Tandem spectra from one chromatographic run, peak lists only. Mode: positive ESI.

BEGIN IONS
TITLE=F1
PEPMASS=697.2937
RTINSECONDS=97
121.0294 21
138.0547 12
167.0338 18
168.0663 14
179.0351 12
186.0770 15
197.0439 28
204.0876 28
214.0716 14
215.0550 16
219.1338 12
228.1339 17
256.0826 17
274.0918 100
275.0925 12
292.1004 27
428.2482 12
446.2570 24
END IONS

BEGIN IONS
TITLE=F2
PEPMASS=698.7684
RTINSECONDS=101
121.0286 11
167.0336 19
179.0330 11
185.0910 8
186.0771 12
197.0440 23
204.0869 23
214.0698 10
228.1337 9
247.1116 14
256.0825 14
274.0924 100
275.0958 11
292.1030 26
316.1321 15
366.1390 8
446.2619 11
449.2050 19
END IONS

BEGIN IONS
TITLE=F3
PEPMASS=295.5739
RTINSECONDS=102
87.0279 26
106.0640 41
110.0711 25
114.0370 100
118.0639 28
120.0132 21
120.0808 41
136.0749 24
145.0752 26
146.0607 29
151.9849 20
160.0430 85
163.9889 19
173.0712 24
177.0329 20
190.0325 18
201.0655 28
208.0429 27
END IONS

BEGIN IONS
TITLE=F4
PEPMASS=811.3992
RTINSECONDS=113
121.0280 14
126.0550 22
138.0549 11
144.0650 16
167.0344 22
168.0653 12
179.0354 10
186.0766 38
197.0451 18
204.0871 54
211.1440 13
215.0565 10
215.1393 24
274.0929 100
275.0953 14
292.1019 24
751.4335 22
752.4338 10
END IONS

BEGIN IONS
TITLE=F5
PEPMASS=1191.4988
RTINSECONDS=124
337.2520 11
462.2675 100
463.2695 27
464.2683 9
478.2601 6
480.2769 61
481.2794 19
482.2780 5
498.2875 57
499.2903 15
500.2896 7
516.2968 14
1013.5775 11
1014.5781 7
1031.5865 11
1032.5908 6
1111.5442 8
1112.5464 5
END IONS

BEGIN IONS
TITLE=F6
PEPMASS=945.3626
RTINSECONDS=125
114.0377 5
126.0222 11
160.0432 100
161.0452 9
191.0818 11
337.2083 5
337.2528 28
338.2586 5
350.1155 50
351.1161 5
462.2647 72
463.2684 35
480.2751 45
481.2787 15
482.2700 5
498.2862 18
499.2878 11
516.2963 5
END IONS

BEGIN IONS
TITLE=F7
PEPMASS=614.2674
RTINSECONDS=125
126.0221 12
159.1175 4
199.1484 4
208.0640 8
209.1321 5
213.1648 4
227.1429 8
227.1789 4
319.2416 10
337.2522 38
338.2557 9
462.2665 100
463.2686 29
464.2675 9
480.2757 15
481.2788 5
498.2837 4
END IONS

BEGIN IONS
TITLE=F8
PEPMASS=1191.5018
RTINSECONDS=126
337.2518 13
462.2667 100
463.2692 24
464.2675 6
480.2769 72
481.2800 24
482.2779 6
498.2874 56
499.2897 14
500.2900 5
516.2960 12
1013.5782 11
1014.5774 7
1031.5863 8
1032.5881 7
1033.5895 4
1111.5392 7
1112.5439 4
END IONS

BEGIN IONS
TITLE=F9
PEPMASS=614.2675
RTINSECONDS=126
126.0222 14
159.1168 6
199.1482 8
208.0634 11
209.1329 6
213.1634 4
227.1434 14
227.1780 5
319.2406 13
320.2447 5
337.2519 46
338.2542 12
462.2662 100
463.2691 29
464.2656 11
480.2765 17
481.2788 9
498.2874 4
END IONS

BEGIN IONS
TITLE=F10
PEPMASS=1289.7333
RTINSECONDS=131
204.0865 15
353.2493 23
359.2611 16
462.1936 14
462.2638 50
464.2659 15
478.2596 64
479.2585 39
480.2750 100
481.2792 40
496.2707 80
497.2772 47
498.2850 16
514.2841 40
516.2944 19
746.3363 14
1029.5623 15
1031.5885 18
END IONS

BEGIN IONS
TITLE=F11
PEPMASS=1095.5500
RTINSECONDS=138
208.0651 5
329.1841 5
337.2543 13
462.2662 100
463.2662 28
464.2766 17
465.2817 8
478.2585 10
479.2514 5
480.2751 54
481.2753 14
482.2772 10
496.2723 7
498.2880 33
499.2903 9
504.2713 7
516.2984 14
517.2956 5
END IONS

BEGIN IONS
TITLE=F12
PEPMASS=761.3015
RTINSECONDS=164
184.0742 35
287.1374 4
299.1386 100
300.1427 21
457.1594 3
475.1690 35
476.1754 15
583.2600 4
END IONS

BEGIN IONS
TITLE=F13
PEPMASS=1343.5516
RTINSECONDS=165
87.0996 7
126.0639 6
290.1142 7
297.1246 18
298.1206 8
299.1414 19
300.1423 11
372.2094 7
457.1625 7
475.1729 36
476.1673 8
562.2863 8
582.1530 12
583.1693 8
583.2546 100
584.2573 54
585.2544 9
743.1636 7
END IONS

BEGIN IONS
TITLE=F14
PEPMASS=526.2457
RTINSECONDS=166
106.0647 4
107.0846 7
110.0681 4
123.1161 5
126.0203 7
133.0993 4
160.0432 7
169.0867 10
181.0881 4
182.0580 5
197.0812 100
198.0869 11
203.1102 7
208.0687 8
231.1036 7
235.0930 4
237.1102 10
401.2332 5
END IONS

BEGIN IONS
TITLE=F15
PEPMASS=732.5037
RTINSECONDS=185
282.2792 16
283.2817 3
300.2895 25
301.2930 6
318.3002 100
319.3024 19
320.3062 4
END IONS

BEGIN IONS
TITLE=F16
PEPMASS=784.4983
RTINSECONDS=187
85.0287 19
114.0705 6
144.1055 5
184.0735 35
191.1794 5
197.0789 6
258.1140 6
282.2877 6
311.2248 11
318.3011 8
319.3019 6
370.2298 6
370.2934 100
371.2971 32
372.3068 7
468.3093 8
487.3244 7
488.3297 7
END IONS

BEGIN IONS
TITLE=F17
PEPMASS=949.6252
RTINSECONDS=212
104.1068 10
184.0746 87
185.0766 6
478.3295 6
496.3398 100
497.3427 26
498.3453 6
END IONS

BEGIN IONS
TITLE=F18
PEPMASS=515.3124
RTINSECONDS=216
86.0961 4
104.1070 36
146.9819 22
313.2741 30
314.2756 4
459.2479 100
460.2507 11
478.3286 4
END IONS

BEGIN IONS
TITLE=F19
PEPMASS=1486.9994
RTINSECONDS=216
104.1066 10
184.0738 11
478.3301 4
496.3399 100
497.3429 27
498.3448 6
599.4377 4
991.6706 51
992.6762 32
993.6777 8
END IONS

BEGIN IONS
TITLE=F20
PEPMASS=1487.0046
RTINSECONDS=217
104.1074 8
184.0743 8
496.3400 100
497.3427 22
498.3442 4
599.4394 3
991.6702 56
992.6736 29
993.6757 7
END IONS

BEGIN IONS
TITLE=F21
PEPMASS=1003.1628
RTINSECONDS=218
104.1071 32
184.0741 27
459.2480 21
460.2505 6
478.3282 6
496.3387 100
497.3420 31
498.3423 7
508.3404 4
510.3558 3
518.3208 67
519.3232 19
520.3257 3
991.6681 15
992.6702 8
993.6743 3
END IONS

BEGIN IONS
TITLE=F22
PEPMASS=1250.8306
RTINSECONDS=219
104.1069 27
105.1102 3
184.0746 28
459.2495 10
478.3287 9
496.3394 100
497.3427 25
498.3496 5
518.3212 65
519.3229 18
520.3294 5
599.4383 3
760.5778 3
991.6688 25
992.6746 10
993.6774 7
1013.6537 17
1014.6527 14
END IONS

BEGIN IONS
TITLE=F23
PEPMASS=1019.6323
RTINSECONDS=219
104.1068 32
184.0740 92
185.0764 6
459.2486 4
478.3263 8
496.3389 100
497.3419 29
498.3451 5
518.3206 4
519.3246 6
520.3315 4
522.3533 30
523.3577 7
552.2593 3
1017.6819 11
1019.6317 5
END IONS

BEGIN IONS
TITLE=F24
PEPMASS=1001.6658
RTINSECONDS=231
104.1073 37
105.1097 4
184.0737 35
480.2663 3
480.3447 53
481.3483 21
482.3579 21
483.3628 5
496.3394 6
504.3449 8
510.3549 6
522.3535 100
523.3585 29
524.3669 8
544.3329 5
END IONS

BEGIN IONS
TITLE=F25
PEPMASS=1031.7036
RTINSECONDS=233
104.1076 33
184.0739 59
185.0757 3
485.2701 4
492.3424 9
493.3475 3
504.3442 4
510.3542 93
511.3570 30
512.3624 5
522.3546 100
523.3566 37
524.3588 6
544.3386 8
545.3408 3
1031.6997 24
END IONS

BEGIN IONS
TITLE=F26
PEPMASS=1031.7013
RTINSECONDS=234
104.1072 46
105.1102 5
184.0738 69
185.0750 5
486.2761 5
492.3400 7
504.3435 6
508.3771 5
510.3546 98
511.3577 32
512.3570 10
522.3550 100
523.3568 37
524.3616 7
536.3613 4
544.3367 12
545.3365 5
1031.7029 23
END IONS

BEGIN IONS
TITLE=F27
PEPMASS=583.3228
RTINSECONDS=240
98.9837 36
104.1084 8
109.1060 8
155.0110 100
165.0909 14
184.0717 30
241.9760 8
242.2934 10
247.0809 8
267.2693 9
317.0569 10
341.3016 26
342.3012 9
391.0057 7
406.6690 10
429.3073 9
495.2560 11
558.0232 11
END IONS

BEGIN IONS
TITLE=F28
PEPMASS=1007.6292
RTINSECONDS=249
106.0510 4
184.0742 100
185.0752 7
216.0635 6
310.3139 5
341.3048 67
342.3069 16
343.3077 4
421.2708 15
464.3143 18
465.3136 8
482.3227 52
483.3255 15
484.3313 3
506.3591 4
524.3699 44
525.3726 12
526.2987 5
END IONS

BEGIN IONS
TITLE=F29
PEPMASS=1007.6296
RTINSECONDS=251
104.1071 5
184.0739 100
185.0768 7
186.0789 3
341.3042 31
342.3085 8
421.2701 4
464.3133 13
482.3235 23
483.3267 5
506.3602 4
524.3688 66
525.3731 20
526.2913 5
526.3823 4
END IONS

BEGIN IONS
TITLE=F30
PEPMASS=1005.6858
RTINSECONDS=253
104.1077 12
184.0741 75
185.0764 5
341.3043 5
482.3232 3
506.3593 5
524.3708 100
525.3737 29
526.3771 5
END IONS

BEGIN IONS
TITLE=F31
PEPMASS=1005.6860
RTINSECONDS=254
104.1071 11
184.0742 51
506.3611 5
524.3709 100
525.3741 29
526.3754 5
END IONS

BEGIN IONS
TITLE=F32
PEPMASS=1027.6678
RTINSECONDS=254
104.1068 19
146.9822 4
184.0742 12
487.2800 27
488.2849 10
524.3677 8
525.3751 4
546.3519 100
547.3555 26
548.3588 7
END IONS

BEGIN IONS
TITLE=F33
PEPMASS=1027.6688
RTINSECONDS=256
104.1071 27
105.1108 4
184.0744 4
482.3143 3
487.2797 30
488.2807 9
524.3697 10
546.3516 100
547.3550 36
548.3532 8
END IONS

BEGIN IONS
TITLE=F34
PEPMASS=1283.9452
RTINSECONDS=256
104.1073 10
184.0740 100
185.0729 4
487.2752 3
524.3698 39
525.3737 10
526.3813 4
546.3524 11
758.5642 4
760.5818 27
761.5899 11
1281.9258 4
1283.9399 11
END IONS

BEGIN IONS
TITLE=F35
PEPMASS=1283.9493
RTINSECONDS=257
104.1075 12
184.0736 100
185.0757 6
506.3548 4
524.3698 40
525.3760 10
526.3709 3
546.3535 9
547.3637 6
760.5809 26
761.5859 12
762.5965 7
1283.9374 13
END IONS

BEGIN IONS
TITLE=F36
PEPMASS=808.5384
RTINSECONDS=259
86.0944 7
95.0900 4
104.1070 61
105.1083 6
146.9812 11
184.0751 32
341.3076 9
361.2310 4
487.2793 100
488.2820 21
489.2876 6
525.3690 4
543.8330 7
546.3521 80
547.2618 7
547.3550 28
548.3630 15
623.5000 5
END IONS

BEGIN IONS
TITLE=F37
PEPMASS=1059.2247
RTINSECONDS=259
104.1070 46
105.1095 5
184.0748 47
341.2979 4
487.2789 29
488.2839 7
494.2915 4
506.3639 7
507.3583 4
524.3703 100
525.3739 31
526.3804 6
538.3852 4
546.3519 88
547.3565 30
548.3623 7
1047.7283 16
1048.7352 7
END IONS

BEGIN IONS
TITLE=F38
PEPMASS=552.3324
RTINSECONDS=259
104.1069 21
184.0743 100
185.0777 9
186.0780 5
256.0014 5
258.0027 7
258.1096 4
274.0057 5
300.0125 6
302.0053 5
314.0330 5
341.3053 5
367.3134 5
447.2846 6
506.3557 15
524.3695 18
525.3740 6
542.2702 8
END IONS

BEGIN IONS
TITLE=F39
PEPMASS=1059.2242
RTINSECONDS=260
86.0974 4
104.1070 30
105.1106 3
184.0738 31
487.2787 26
488.2827 5
506.3588 13
524.3702 100
525.3749 25
526.3744 10
538.3870 7
546.3533 75
547.3531 30
548.3543 6
627.4664 3
1047.7308 11
1048.7338 10
1049.7332 4
END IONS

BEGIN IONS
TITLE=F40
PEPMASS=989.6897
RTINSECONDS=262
104.1067 14
184.0742 39
506.3598 6
524.3706 100
525.3733 27
526.3738 4
END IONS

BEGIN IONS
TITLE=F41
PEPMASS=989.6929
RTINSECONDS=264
104.1072 22
184.0735 36
487.2819 4
506.3593 12
524.3714 100
525.3723 27
526.3776 7
546.3490 4
END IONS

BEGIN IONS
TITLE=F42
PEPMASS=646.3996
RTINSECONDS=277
199.0222 10
469.3648 100
470.3668 36
471.3717 8
646.3944 7
END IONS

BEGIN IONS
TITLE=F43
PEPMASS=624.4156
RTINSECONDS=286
165.0910 27
166.0944 3
393.9707 4
455.9890 5
475.9914 4
477.9897 6
540.0068 15
558.0176 6
622.0282 100
END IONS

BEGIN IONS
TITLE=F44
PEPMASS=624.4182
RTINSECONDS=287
165.0915 53
166.0948 5
393.9703 3
413.9767 3
455.9887 5
475.9953 4
477.9869 7
540.0062 14
558.0152 4
622.0275 100
END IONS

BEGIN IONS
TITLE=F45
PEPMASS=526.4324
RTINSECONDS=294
89.0638 11
104.1065 23
125.0022 6
133.0879 28
175.0787 4
177.1116 8
184.0736 100
185.0789 6
195.1213 4
218.1547 4
283.1770 5
327.2020 18
341.2660 3
341.3022 5
342.3019 4
447.2845 4
506.3608 7
524.3699 7
END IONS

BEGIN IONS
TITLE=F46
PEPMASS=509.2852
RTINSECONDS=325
107.0857 5
141.0177 6
184.0719 5
189.1688 6
199.0168 6
243.0616 8
257.0817 5
259.1791 4
265.1261 7
272.1022 4
293.1441 5
298.2585 3
367.1960 5
373.2047 7
509.2852 100
END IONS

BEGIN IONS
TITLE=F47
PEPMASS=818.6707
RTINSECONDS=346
83.0825 11
95.0889 13
184.0731 79
264.2697 39
265.2729 12
282.2795 92
283.2755 13
300.2921 35
306.0031 12
318.2930 12
620.5992 19
621.5861 20
636.6308 13
638.6071 100
639.6157 50
656.6136 35
657.6201 22
658.6211 12
END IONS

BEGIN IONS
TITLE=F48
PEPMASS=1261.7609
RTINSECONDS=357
126.0555 5
138.0562 4
144.0656 5
168.0659 5
186.0769 32
187.0798 4
204.0875 75
205.0901 5
366.1396 100
367.1434 14
572.5251 6
END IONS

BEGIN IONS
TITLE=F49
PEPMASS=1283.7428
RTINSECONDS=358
96.0419 5
127.0586 4
145.0671 5
146.9754 5
184.0745 9
184.0981 6
186.0786 20
187.0884 5
204.0871 14
205.0600 5
205.0891 6
366.1394 34
367.1414 8
368.1478 6
389.1195 4
782.5458 4
1224.8218 5
1283.7439 100
END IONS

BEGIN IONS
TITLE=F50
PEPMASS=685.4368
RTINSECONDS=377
121.1031 7
184.0755 12
224.1723 7
265.2852 7
300.2912 6
333.1955 8
368.3813 7
410.4084 7
496.2458 7
496.2748 7
683.4610 9
685.4327 100
END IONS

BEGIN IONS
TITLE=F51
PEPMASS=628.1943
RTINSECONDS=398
167.0550 19
223.0644 85
224.0656 16
225.0445 35
266.9989 14
281.0514 17
285.0106 46
299.0616 57
300.0633 15
301.0626 15
303.0199 19
355.0702 100
356.0721 43
357.0688 17
359.0293 32
361.0273 14
371.1014 25
373.0810 17
END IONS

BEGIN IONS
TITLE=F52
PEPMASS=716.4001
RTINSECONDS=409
91.0575 7
111.0442 14
119.0858 100
120.0872 7
121.0932 8
129.0542 7
133.0642 8
159.0454 5
171.0152 8
184.0734 45
199.1159 6
211.0448 8
237.0966 10
245.1036 6
253.1264 6
303.1798 33
575.4982 14
699.3677 6
END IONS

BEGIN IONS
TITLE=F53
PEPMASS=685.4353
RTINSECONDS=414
101.0969 4
134.0916 5
227.0286 4
270.1518 4
278.2845 4
313.2563 4
314.2510 4
327.0914 5
404.2431 6
410.7391 5
439.1458 5
497.2778 4
537.1716 5
602.3359 4
610.3925 7
653.3754 4
665.4947 5
685.4362 100
END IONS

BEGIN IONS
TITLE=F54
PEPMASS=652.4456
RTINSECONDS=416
103.0787 4
148.0758 3
178.1224 5
218.1537 100
219.1580 23
220.1628 4
264.2621 6
264.8522 3
433.2903 5
435.2977 79
435.3596 4
436.3018 31
437.3055 9
632.0966 3
END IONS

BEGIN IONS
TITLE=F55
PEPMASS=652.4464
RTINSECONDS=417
178.1222 3
218.1543 100
219.1575 16
435.3006 88
436.3032 33
437.3062 7
END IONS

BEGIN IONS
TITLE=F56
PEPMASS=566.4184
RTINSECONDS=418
176.1053 12
189.1087 10
200.1169 10
230.1549 11
256.2813 10
264.2674 15
265.2617 12
282.2804 11
286.2164 100
287.2194 19
300.2900 13
311.3069 15
356.2276 10
386.2666 11
400.2835 99
401.2652 17
401.2935 24
426.4068 10
END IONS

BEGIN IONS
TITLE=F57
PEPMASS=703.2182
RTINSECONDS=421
167.0558 19
184.0741 88
223.0636 74
225.0441 37
250.2548 37
285.0060 40
297.0829 30
299.0614 75
300.0629 34
303.0201 32
341.0211 19
355.0703 100
356.0703 45
359.0276 85
371.1042 21
373.0824 30
429.0827 21
430.0938 17
END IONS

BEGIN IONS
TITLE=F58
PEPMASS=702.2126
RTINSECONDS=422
167.0556 23
184.0750 34
223.0633 58
224.0667 16
225.0436 23
281.0514 17
285.0096 31
299.0633 60
303.0224 15
341.0198 23
355.0707 100
356.0700 39
357.0673 23
359.0292 48
360.0292 16
371.1021 20
373.0829 25
429.0898 24
END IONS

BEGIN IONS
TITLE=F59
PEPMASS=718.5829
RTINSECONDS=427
79.0559 12
164.9212 16
184.0736 100
234.9154 12
254.2802 13
256.2664 29
264.2695 32
265.2570 16
282.2788 43
283.2794 34
300.2893 43
318.2998 27
538.5192 95
539.5223 49
556.5251 25
557.5239 18
558.5428 12
576.5115 14
END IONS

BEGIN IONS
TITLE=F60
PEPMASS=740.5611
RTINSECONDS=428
89.0583 9
117.0894 9
163.1502 9
164.9194 11
164.9970 8
177.1178 10
180.1478 9
184.0702 9
219.1973 7
234.1591 10
278.0690 8
281.1324 8
307.2971 8
623.3860 11
656.3981 8
670.0857 9
734.1533 8
740.5670 100
END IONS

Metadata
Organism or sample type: Mus musculus
MS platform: impact
Study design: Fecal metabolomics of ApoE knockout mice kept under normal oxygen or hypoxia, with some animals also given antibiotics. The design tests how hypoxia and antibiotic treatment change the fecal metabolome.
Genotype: ApoE knockout
Material: feces
Study: ApoE-Knockout Mice Hypoxia Antibiotics
Keywords: Fecal, Mouse, Hypoxia
